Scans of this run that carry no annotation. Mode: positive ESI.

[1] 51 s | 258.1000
241.1075 999
223.2168 864
99.0238 825
240.0933 425
186.1029 370
216.9774 260
198.1880 224
116.0895 189
184.1078 173
230.9703 159

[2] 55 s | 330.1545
207.1180 999
185.9541 395
313.1665 226
312.0168 150
272.1174 121
284.1756 92
295.0804 62
155.1289 60
266.8958 56
294.1325 51

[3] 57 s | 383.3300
364.9908 999
284.9788 463
247.3036 62
366.2468 48
262.8738 41
295.2201 41
325.1887 35
157.0693 35
355.3589 31
323.1965 30

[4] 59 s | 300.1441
283.3561 999
282.1063 974
282.7177 757
106.0578 426
264.1130 376
254.2161 335
193.1060 301
242.1665 245
145.9086 225
221.9618 200

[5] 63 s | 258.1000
241.2121 999
98.9943 719
240.1270 632
176.0536 201
155.0608 150
223.2260 125
198.1507 121
225.9824 98
139.1584 95
186.0837 82

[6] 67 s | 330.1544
207.0253 999
186.0471 299
313.1091 222
312.0770 166
145.0489 132
186.9177 94
272.2293 76
294.9699 75
252.9371 60
251.9975 59

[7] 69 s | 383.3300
364.9619 999
284.8559 502
366.0821 113
322.9870 96
157.0614 61
163.1085 56
247.2732 53
262.9471 44
253.1935 40
189.2029 39

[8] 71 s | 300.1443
283.0238 999
282.2472 846
240.2675 177
255.3159 174
258.2041 143
181.0717 115
257.1184 115
127.0835 114
164.9572 107
212.0217 105

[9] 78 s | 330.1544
207.1503 999
186.0683 443
312.2775 185
313.2745 154
272.3351 132
145.0197 90
258.2454 80
270.1694 74
148.1269 64
165.1475 62

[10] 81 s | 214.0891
197.1459 999
172.1248 521
155.1634 295
96.0262 217
157.9640 203
184.0819 182
138.1571 178
154.0684 168
155.9674 143
109.1288 140

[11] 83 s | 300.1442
300.1451 999
283.1064 260
282.2550 161
240.0145 70
168.1318 48
284.6851 45
255.2045 44
122.9727 40
223.1415 39
254.1375 38

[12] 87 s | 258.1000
241.2153 999
240.2714 468
98.9592 382
217.1612 209
195.0443 105
197.0302 58
178.9347 43
198.1616 39
222.1891 29
212.2686 28

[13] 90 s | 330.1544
207.1687 999
313.2370 233
186.0930 203
312.1999 114
258.1005 113
164.9627 89
272.2400 78
123.9744 74
187.2074 59
289.1530 49

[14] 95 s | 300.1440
282.0960 999
283.1400 965
258.2811 188
259.1080 119
186.0887 101
242.1851 85
72.0966 83
124.1198 77
111.0090 69
241.0020 68

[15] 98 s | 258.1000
240.1991 999
99.0649 545
222.8923 372
186.1176 245
129.1371 203
212.0850 191
109.0485 145
181.1654 110
168.0470 92
139.9487 87

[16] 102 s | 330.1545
207.0721 999
313.0877 261
312.1483 258
185.9398 127
145.0058 113
270.9472 57
266.9738 54
206.1599 54
258.1232 53
295.0402 47

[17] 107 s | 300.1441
283.1444 999
282.3408 936
242.1525 171
168.0606 152
242.9468 138
272.2263 123
224.9800 114
154.1278 102
257.8796 91
106.0921 90

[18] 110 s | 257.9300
241.0507 999
240.0236 398
216.9969 361
99.0105 311
239.0200 156
212.0104 136
229.0919 115
182.0085 112
201.1628 106
186.0832 97

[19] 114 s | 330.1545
207.0459 999
313.0861 226
312.1556 215
185.9963 202
272.2307 128
145.1273 93
187.2026 90
270.1013 77
285.1877 77
284.2506 70

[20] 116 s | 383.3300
364.9662 999
284.8217 396
247.1781 108
366.0605 99
253.2398 62
163.1695 61
157.1449 58
322.9839 52
177.1010 48
267.1968 45

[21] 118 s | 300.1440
282.1539 999
283.2581 652
244.2262 230
265.2316 200
226.2161 150
215.1284 140
193.1155 128
214.1578 100
242.1683 98
238.2658 84

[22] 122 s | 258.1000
241.0662 999
240.0507 662
197.9949 365
98.9630 304
216.9908 177
216.0715 85
186.0884 70
106.0917 63
123.1355 59
141.9448 49

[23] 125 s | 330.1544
207.1189 999
313.2656 361
186.0540 299
312.2251 232
145.0874 144
272.1255 109
284.2844 102
267.0292 90
187.1762 76
254.1716 62

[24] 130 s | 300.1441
282.2524 999
283.1978 917
265.3092 195
180.8209 178
168.1381 177
258.3156 159
264.2919 157
211.9495 131
254.3209 119
240.2222 93

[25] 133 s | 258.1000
241.1425 999
98.9617 476
240.1781 315
198.1259 168
213.1981 131
226.2118 126
169.0744 93
212.2725 77
136.0967 66
222.1844 65

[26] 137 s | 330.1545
207.1317 999
313.1289 393
185.9937 369
272.1431 193
312.2602 153
258.1395 107
255.1407 58
165.1160 49
284.2028 45
285.2930 44

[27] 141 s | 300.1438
283.1791 999
282.1832 385
179.7853 56
189.2227 53
264.1221 51
269.0575 43
168.0592 42
239.0506 41
183.1128 41
229.1583 37

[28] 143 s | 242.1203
224.0755 999
182.0767 328
225.1239 251
155.1708 129
196.1974 113
182.9276 103
181.0897 85
146.0805 74
201.0058 73
88.0715 56

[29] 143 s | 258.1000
241.1935 999
240.1286 844
99.0150 199
202.1195 101
198.0378 100
223.2726 95
99.9825 78
215.1882 71
228.2440 70
155.0788 69

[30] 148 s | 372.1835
372.1831 999
330.8465 28
329.8381 19
186.0576 12
347.8485 12
312.8356 9

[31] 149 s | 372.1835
355.3238 999
329.8825 162
259.2136 142
337.1848 128
356.9727 111
186.0771 100
356.1795 88
312.1512 86
308.9683 74
313.2259 54

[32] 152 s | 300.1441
283.1950 999
282.1526 240
164.9529 81
167.9176 57
213.0032 52
254.0971 48
271.1647 44
124.9408 43
143.0495 40
272.2098 29

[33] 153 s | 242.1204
224.0915 999
225.2341 313
180.1673 230
200.9086 218
182.1537 184
214.1426 166
200.1078 131
154.9925 126
222.9153 124
158.0916 112

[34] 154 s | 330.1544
207.1653 999
313.1017 334
312.0606 273
272.0712 251
245.0324 135
186.0333 119
268.2394 103
144.8851 60
262.9135 58
284.3178 56

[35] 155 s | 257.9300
241.1532 999
240.0698 739
173.9403 193
190.0015 181
223.2349 158
179.2095 150
196.0733 133
211.1073 128
201.2035 118
205.2574 114

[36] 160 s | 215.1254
197.2182 999
183.2093 861
155.1925 560
198.2085 497
122.9594 299
137.0701 254
100.0706 200
103.0933 198
154.1205 185
187.1135 140

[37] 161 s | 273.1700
255.1542 999
229.9464 350
245.2072 290
213.1702 263
201.1527 220
256.1497 174
215.2388 135
184.9670 120
173.0574 120
157.0966 117

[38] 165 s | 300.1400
283.1298 999
282.1411 572
164.9622 533
226.1934 201
240.0549 127
168.0141 120
254.2602 101
218.0325 100
142.0733 90
179.1472 81

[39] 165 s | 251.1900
128.9534 999
117.0908 664
251.1911 199
175.1330 71
144.9269 67
233.1148 55
193.0834 48
163.1093 44
135.1011 31
93.9619 24

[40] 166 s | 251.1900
117.0181 999
175.0744 758
59.0844 290
193.0780 206
233.1849 202
135.0255 154
128.9047 49
101.0723 36
115.0636 36
99.0994 26

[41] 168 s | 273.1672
255.1471 999
241.1444 314
212.2613 171
157.1461 165
227.2315 129
150.0241 128
229.9346 123
231.2052 117
134.9719 89
156.1071 89

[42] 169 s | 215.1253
197.1328 999
169.0982 436
162.1069 386
173.1098 256
97.1104 156
140.9367 140
154.9281 137
159.0536 131
126.9266 112
182.9860 94

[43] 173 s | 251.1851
116.9799 999
175.0112 730
233.1853 265
193.0176 176
134.9620 135
101.0981 48
115.0908 33

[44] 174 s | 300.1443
283.0438 999
282.0611 716
243.2396 296
253.1211 185
159.9961 156
163.9017 153
115.0496 139
240.1690 134
266.1776 132
271.2823 131

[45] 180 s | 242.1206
224.0615 999
200.0743 536
225.0269 447
182.0302 341
171.0220 206
200.9239 116
169.0248 116
106.0526 101
197.9768 77
127.0331 68

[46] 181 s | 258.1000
241.2452 999
99.0319 247
230.1133 198
145.1393 169
216.2503 164
217.0035 154
213.1537 139
164.0789 134
215.1823 126
212.2170 119

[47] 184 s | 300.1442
283.0869 999
282.2140 620
268.1315 181
284.1544 149
264.9214 147
168.0728 103
269.0914 88
255.2455 86
199.8714 69
169.2107 64

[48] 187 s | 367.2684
175.0598 999
233.0997 732
117.0245 695
251.1880 325
309.2333 280
291.1950 143
193.1879 119
115.0179 83
349.2106 66
101.0990 60

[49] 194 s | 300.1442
282.2587 999
283.2574 863
265.2877 327
140.1739 222
162.1000 181
106.0418 155
258.2623 126
257.2769 121
213.2133 100
99.0113 99

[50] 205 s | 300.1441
283.1101 999
282.1221 574
167.9962 93
241.1083 85
106.1187 71
272.1204 66
259.0907 53
243.1836 52
265.3059 51
268.2504 48

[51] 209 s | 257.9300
198.2043 999
217.0074 714
185.8535 710
223.1633 674
128.1630 556
215.0034 436
200.0585 377
76.0796 260
197.0168 226
148.1248 222

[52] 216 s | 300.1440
283.0468 999
282.1159 626
254.2100 205
265.1698 145
255.9209 98
251.1617 94
242.2670 76
222.1079 75
233.0464 74
185.0327 73

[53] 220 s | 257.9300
241.1631 999
239.1729 605
240.1519 420
234.9868 253
198.1895 202
98.9854 178
214.2608 171
123.0177 166
144.0027 160
226.1762 124

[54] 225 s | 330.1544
207.1462 999
312.0866 262
186.1196 173
313.1190 166
272.1425 123
267.1273 112
295.1618 79
257.9880 78
245.0523 76
251.1643 70

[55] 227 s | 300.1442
283.2388 999
282.2808 563
254.1951 221
226.9747 136
168.1525 107
258.1448 100
150.0901 74
237.1889 70
240.2898 65
123.0399 62

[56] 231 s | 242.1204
224.1959 999
181.7788 714
225.2527 654
184.1569 185
206.1861 109
198.1765 87
127.0798 84
183.0697 84
167.1497 83
99.0333 77

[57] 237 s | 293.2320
116.9937 999
175.0183 886
159.0867 839
101.1277 397
275.2261 375
233.2073 230
217.0312 207
235.2097 188
177.2205 156
115.1326 70

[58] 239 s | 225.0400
209.0287 999
211.0080 209
166.9576 128
165.0536 62
105.0334 33
164.9292 27
124.0861 21

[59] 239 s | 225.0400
209.0160 999
207.1614 262
210.9796 220
183.0323 84
208.1723 74
179.2086 62
209.8990 33
165.0746 28
151.1254 27
189.1301 25

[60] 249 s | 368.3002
164.9297 999
266.8785 607
117.0909 375
300.8539 231
327.0776 161
175.1317 158
123.1164 131
362.2612 117
217.7971 113
219.0686 110

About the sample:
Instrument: LTQ Velos ETD
Study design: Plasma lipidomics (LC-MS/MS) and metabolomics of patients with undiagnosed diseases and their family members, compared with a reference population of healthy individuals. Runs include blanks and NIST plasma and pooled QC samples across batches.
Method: LC-MS/MS lipidomics, positive mode
Run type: blank
Study: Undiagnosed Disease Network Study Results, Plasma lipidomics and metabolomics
